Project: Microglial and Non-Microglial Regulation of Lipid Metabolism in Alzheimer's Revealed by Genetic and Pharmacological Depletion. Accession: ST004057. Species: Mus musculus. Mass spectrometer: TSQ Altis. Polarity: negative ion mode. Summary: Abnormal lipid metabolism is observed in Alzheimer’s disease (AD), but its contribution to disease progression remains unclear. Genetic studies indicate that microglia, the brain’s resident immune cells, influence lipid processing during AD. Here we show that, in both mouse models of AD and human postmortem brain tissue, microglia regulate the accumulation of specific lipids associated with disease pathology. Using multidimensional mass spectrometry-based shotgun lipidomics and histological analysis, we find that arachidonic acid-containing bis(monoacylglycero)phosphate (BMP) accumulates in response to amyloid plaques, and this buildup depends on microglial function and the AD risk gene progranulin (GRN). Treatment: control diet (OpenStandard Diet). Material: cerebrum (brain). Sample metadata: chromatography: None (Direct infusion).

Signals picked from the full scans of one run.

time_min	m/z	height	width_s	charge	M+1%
0.28	801.5	4.1e4	4	-	-
0.28	720.2	3.5e4	11	-	-
0.28	756.4	3.3e4	14	-	-
0.29	776.9	6.0e4	18	-	-
0.29	806.8	4.8e4	4	-	-
0.29	621.8	4.5e4	12	-	-
0.29	601.6	4.2e4	10	-	-
0.29	937.4	3.7e4	6	-	-
0.29	987.5	3.2e4	6	-	-
0.29	924.0	3.2e4	8	-	-
0.29	919.0	2.3e4	5	-	-
0.31	917.7	5.1e4	6	-	-
0.31	883.4	4.4e4	5	-	-
0.31	981.4	3.0e4	16	-	-
0.31	986.2	2.8e4	20	-	-
0.31	899.2	2.8e4	9	-	-
0.31	911.7	2.8e4	14	-	-
0.31	955.7	2.7e4	9	-	-
0.32	659.9	6.8e4	8	-	-
0.32	802.3	6.6e4	8	-	-
0.32	726.7	6.0e4	4	-	-
0.32	773.4	5.8e4	6	-	-
0.32	923.4	5.3e4	18	-	-
0.32	859.0	4.7e4	4	-	-
0.32	683.1	4.6e4	3	-	-
0.32	716.8	4.4e4	6	-	-
0.32	862.0	4.2e4	13	-	-
0.32	875.9	4.0e4	13	-	-
0.32	783.3	3.8e4	8	-	-
0.32	763.9	3.8e4	10	-	-
0.32	902.6	3.7e4	12	-	-
0.32	757.2	3.7e4	7	-	-
0.32	745.2	3.5e4	9	-	-
0.32	909.7	3.4e4	7	-	-
0.32	957.5	3.2e4	6	-	-
0.32	946.2	1.7e4	6	-	-
0.33	680.4	7.7e4	6	-	-
0.33	688.6	7.2e4	25	-	-
0.33	800.8	6.9e4	4	-	-
0.33	648.3	5.3e4	14	-	-
0.33	698.0	5.0e4	10	-	-
0.33	944.2	4.6e4	10	-	-
0.33	628.7	4.6e4	16	-	-
0.33	702.7	4.5e4	8	-	-
0.33	681.8	4.1e4	7	-	-
0.33	971.9	4.0e4	6	-	-
0.33	994.4	3.3e4	6	-	-
0.33	913.3	3.2e4	3	-	-
0.33	632.0	3.1e4	10	-	-
0.33	881.1	1.9e4	7	-	-
0.35	671.9	6.2e4	10	-	-
0.35	815.0	6.0e4	7	-	-
0.35	665.8	5.8e4	10	-	-
0.35	730.7	5.1e4	16	-	-
0.35	779.7	4.8e4	6	-	-
0.35	723.3	4.5e4	6	-	-
0.35	964.5	4.4e4	9	-	-
0.35	921.0	4.3e4	6	-	-
0.35	796.9	4.3e4	9	-	-
0.35	955.0	4.3e4	3	-	-
0.35	616.9	4.1e4	13	-	-
0.35	654.4	3.8e4	9	-	-
0.35	740.0	3.6e4	6	-	-
0.35	997.2	3.3e4	6	-	-
0.36	727.5	6.9e4	14	-	-
0.36	822.7	5.9e4	19	-	-
0.36	689.4	5.7e4	9	1	71
0.36	667.8	5.0e4	19	-	-
0.36	821.8	5.0e4	10	-	-
0.36	760.2	4.9e4	12	-	-
0.36	622.8	4.7e4	9	-	-
0.36	656.9	4.1e4	10	-	-
0.36	933.9	3.9e4	6	-	-
0.36	623.7	3.8e4	6	-	-
0.36	995.3	3.8e4	4	-	-
0.36	946.4	3.7e4	6	-	-
0.36	723.7	3.7e4	11	-	-
0.36	931.6	3.3e4	3	-	-
0.36	941.8	3.2e4	10	-	-
0.37	836.3	7.8e4	6	-	-
0.37	671.3	5.9e4	14	-	-
0.37	614.9	5.7e4	10	-	-
0.37	655.1	5.6e4	8	-	-
0.37	843.6	5.3e4	7	-	-
0.37	715.3	5.1e4	25	-	-
0.37	691.4	4.9e4	9	-	-
0.37	868.9	4.8e4	10	-	-
0.37	784.2	4.5e4	8	-	-
0.37	971.5	4.4e4	5	-	-
0.37	809.3	4.1e4	6	-	-
0.37	891.2	4.1e4	4	-	-
0.37	635.5	4.1e4	6	-	-
0.37	705.7	4.0e4	7	-	-
0.37	914.8	3.7e4	6	-	-
0.37	929.0	3.7e4	7	-	-
0.37	894.0	3.7e4	9	-	-
0.37	922.7	3.6e4	8	-	-
0.37	696.1	3.5e4	6	-	-
0.37	975.4	2.9e4	9	-	-
0.37	664.1	2.6e4	6	-	-
